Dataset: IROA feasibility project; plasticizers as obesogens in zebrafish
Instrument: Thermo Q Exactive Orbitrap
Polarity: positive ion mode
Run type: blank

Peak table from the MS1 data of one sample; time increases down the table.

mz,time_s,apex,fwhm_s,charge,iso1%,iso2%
228.913,302,2.2e4,251,-,-,-
103.061,305,2.1e4,19,-,-,-
88.076,307,1.0e5,4,-,-,-
86.993,308,2.7e4,200,-,-,-
102.535,308,2.8e4,6,-,-,-
92.010,308,3.6e4,265,-,-,-
127.982,309,2.2e4,272,-,-,-
115.970,309,1.9e4,157,-,-,-
142.959,309,2.4e4,6,-,-,-
88.076,310,9.6e4,5,1,7,-
88.953,310,2.4e4,179,-,-,-
79.520,310,7.7e4,16,-,-,-
85.028,311,2.4e4,13,-,-,-
104.519,311,2.1e4,42,-,-,-
102.535,311,3.0e4,8,-,-,-
70.514,312,2.1e4,22,-,-,-
104.030,312,1.6e4,1,-,-,-
82.022,313,2.3e4,12,-,-,-
125.979,313,1.7e4,40,-,-,-
99.003,314,7.4e4,229,-,-,-
118.942,315,3.6e4,246,-,-,-
132.998,316,2.0e4,129,-,-,-
192.965,316,1.9e4,159,-,-,-
142.959,317,2.6e4,1,-,-,-
82.022,317,1.9e4,3,-,-,-
102.535,318,3.0e4,3,-,-,-
118.963,319,1.9e4,148,-,-,-
88.076,319,1.1e5,24,-,-,-
152.997,319,3.1e4,190,-,-,-
188.979,319,1.7e4,26,-,-,-
116.027,320,2.2e4,48,-,-,-
82.022,320,2.1e4,2,-,-,-
125.965,322,1.8e4,3,-,-,-
166.986,322,7.9e4,165,-,-,-
102.535,323,3.1e4,3,-,-,-
82.022,323,2.0e4,5,-,-,-
158.972,324,2.8e4,256,-,-,-
85.028,324,2.1e4,46,-,-,-
82.022,326,2.3e4,6,-,-,-
125.965,329,1.8e4,3,-,-,-
70.514,330,2.0e4,6,-,-,-
167.977,330,1.1e5,355,-,-,-
156.014,330,1.9e4,102,-,-,-
90.976,332,8.9e4,18,-,-,-
102.021,332,2.0e4,5,-,-,-
104.523,332,1.7e4,3,-,-,-
82.022,333,2.1e4,3,-,-,-
125.965,333,1.6e4,5,-,-,-
107.033,334,4.2e4,403,-,-,-
205.997,334,2.6e4,269,-,-,-
70.514,335,2.6e4,5,-,-,-
101.034,336,3.1e4,82,-,-,-
103.061,336,2.3e4,17,-,-,-
90.548,337,3.8e4,16,-,-,-
215.982,338,2.3e4,265,-,-,-
142.959,339,1.8e4,3,-,-,-
99.558,340,2.8e4,13,-,-,-
125.965,340,1.6e4,20,-,-,-
88.076,340,9.9e4,5,-,-,-
119.089,340,6.4e4,658,-,-,-
126.027,340,5.3e4,343,-,-,-
90.503,343,4.4e4,20,-,-,-
103.061,343,2.1e4,4,-,-,-
153.033,344,2.5e4,45,-,-,-
213.978,344,2.0e4,23,-,-,-
99.556,345,2.8e4,89,-,-,-
70.514,345,2.8e4,12,-,-,-
99.504,345,2.7e4,23,-,-,-
181.988,346,1.8e4,42,-,-,-
79.520,346,8.7e4,44,-,-,-
103.061,346,2.1e4,3,-,-,-
211.002,347,6.1e4,41,-,-,-
82.022,347,3.5e4,14,-,-,-
152.036,347,2.1e4,34,-,-,-
81.014,348,5.9e4,108,-,-,-
122.547,348,2.4e4,2,-,-,-
93.024,349,1.7e4,6,-,-,-
90.503,349,4.5e4,5,-,-,-
99.014,350,2.9e4,4,-,-,-
129.051,350,3.4e4,42,-,-,-
83.517,350,1.8e4,6,-,-,-
116.107,350,1.6e4,18,-,-,-
100.533,351,2.4e4,55,-,-,-
121.971,352,2.9e4,102,-,-,-
114.022,353,1.6e4,15,-,-,-
99.014,353,3.7e4,3,-,-,-
122.547,353,3.4e4,1,-,-,-
104.523,353,2.1e4,8,-,-,-
83.037,354,4.8e4,4,-,-,-
142.958,354,1.6e4,7,-,-,-
88.521,355,6.2e4,91,-,-,-
70.514,355,3.2e4,7,-,-,-
91.058,355,1.9e4,45,-,-,-
83.037,356,5.4e4,4,-,-,-
100.039,356,4.3e4,20,-,-,-
134.045,357,1.2e5,47,-,-,-
99.505,358,2.7e4,45,-,-,-
164.994,359,6.6e4,125,-,-,-
122.547,360,1.1e5,1,-,-,-
83.536,360,6.9e4,3,-,-,-
224.127,361,5.3e4,15,1,17,-
99.526,361,3.0e4,37,-,-,-
105.531,361,1.9e4,34,-,-,-
90.976,361,9.3e4,482,-,-,-
77.999,362,3.6e4,10,-,-,-
90.503,362,5.9e4,33,-,-,-
167.998,362,2.2e4,79,-,-,-
70.514,364,3.6e4,8,-,-,-
118.050,364,5.1e4,57,-,-,-
106.050,364,1.8e4,32,-,-,-
82.022,365,4.0e4,17,-,-,-
87.004,365,3.1e4,16,-,-,-
199.996,365,1.7e4,64,-,-,-
92.024,365,1.6e4,1,-,-,-
157.083,365,1.4e5,3,1,7,-
177.957,365,6.1e4,449,-,-,-
83.536,366,6.7e4,8,-,-,-
155.986,366,3.3e4,49,-,-,-
100.024,366,1.7e4,43,-,-,-
90.550,366,4.8e4,15,-,-,-
83.037,367,5.7e4,2,-,-,-
83.517,367,2.1e4,11,-,-,-
93.024,368,1.8e4,1,-,-,-
83.022,368,1.1e5,15,-,-,-
109.515,368,2.0e4,15,-,-,-
132.066,368,1.6e4,26,-,-,-
75.055,369,4.8e4,68,-,-,-
79.520,369,8.3e4,65,-,-,-
147.076,372,3.1e4,33,-,-,-
139.497,372,1.7e4,11,-,-,-
83.517,372,1.9e4,3,-,-,-
156.102,373,4.2e4,3,-,-,-
173.128,373,3.0e4,3,-,-,-
77.999,373,5.6e4,13,-,-,-
195.110,373,4.8e4,3,-,-,-
162.002,373,5.3e4,106,-,-,-
93.024,373,1.9e4,7,-,-,-
87.004,374,3.9e4,6,-,-,-
83.037,376,6.3e4,9,-,-,-
77.999,376,5.7e4,2,-,-,-
161.003,376,6.6e4,117,-,-,-
111.522,376,1.6e4,5,-,-,-
87.004,376,4.4e4,45,-,-,-
129.066,376,8.5e4,65,-,-,-
202.179,376,5.2e4,9,1,8,-
133.097,377,3.4e4,57,-,-,-
93.024,377,1.6e4,1,-,-,-
163.997,377,3.9e4,88,1,16,-
100.039,378,3.3e4,9,-,-,-
78.999,378,2.0e4,4,-,-,-
154.497,378,1.6e4,2,-,-,-
83.037,379,6.9e4,3,-,-,-
70.514,379,3.5e4,15,-,-,-
115.964,379,2.5e4,85,-,-,-
88.076,380,1.2e5,39,-,-,-
173.078,380,4.1e4,17,-,-,-
102.013,380,2.5e4,22,-,-,-
111.968,380,2.4e4,69,-,-,-
99.506,380,2.6e4,69,-,-,-
113.071,380,2.6e4,82,-,-,-
133.061,380,2.1e4,41,-,-,-
119.001,381,8.8e4,150,-,-,-
83.037,381,7.2e4,3,-,-,-
159.112,381,1.6e4,41,-,-,-
172.108,381,1.8e4,32,-,-,-
102.055,382,8.1e4,65,-,-,-
108.081,382,2.3e4,17,-,-,-
77.999,383,5.9e4,2,-,-,-
100.039,384,2.7e4,39,-,-,-
103.086,384,1.8e4,37,-,-,-
83.022,384,5.1e4,6,-,-,-
70.514,385,3.8e4,20,-,-,-
123.048,385,3.6e4,1,-,-,-
198.112,385,1.8e4,14,-,-,-
182.117,385,2.4e4,15,-,-,-
190.979,386,2.0e4,56,-,-,-
159.964,386,1.7e4,3,-,-,-
77.999,388,6.7e4,4,-,-,-
130.098,388,3.0e4,49,-,-,-
116.546,388,2.2e4,6,-,-,-
111.522,389,2.3e4,14,-,-,-
89.107,389,1.6e4,78,-,-,-
370.245,390,5.6e4,5,1,21,-
165.113,390,4.7e4,8,2,13,-
117.066,390,2.0e4,70,-,-,-
180.138,390,1.7e4,6,-,-,-
77.999,391,6.1e4,4,-,-,-
108.518,391,4.8e4,56,-,-,-
83.022,391,3.5e4,5,-,-,-
98.071,391,1.7e4,20,-,-,-
91.524,392,9.4e4,44,-,-,-
93.024,392,2.6e4,16,-,-,-
114.128,392,1.9e4,11,-,-,-
150.091,392,3.3e4,3,-,-,-
132.809,392,1.6e4,5,-,-,-
109.022,393,4.3e4,18,-,-,-
90.550,393,6.7e4,6,-,-,-
87.092,393,5.8e4,61,-,-,-
113.107,393,2.1e4,39,-,-,-
140.107,394,9.3e4,10,1,9,-
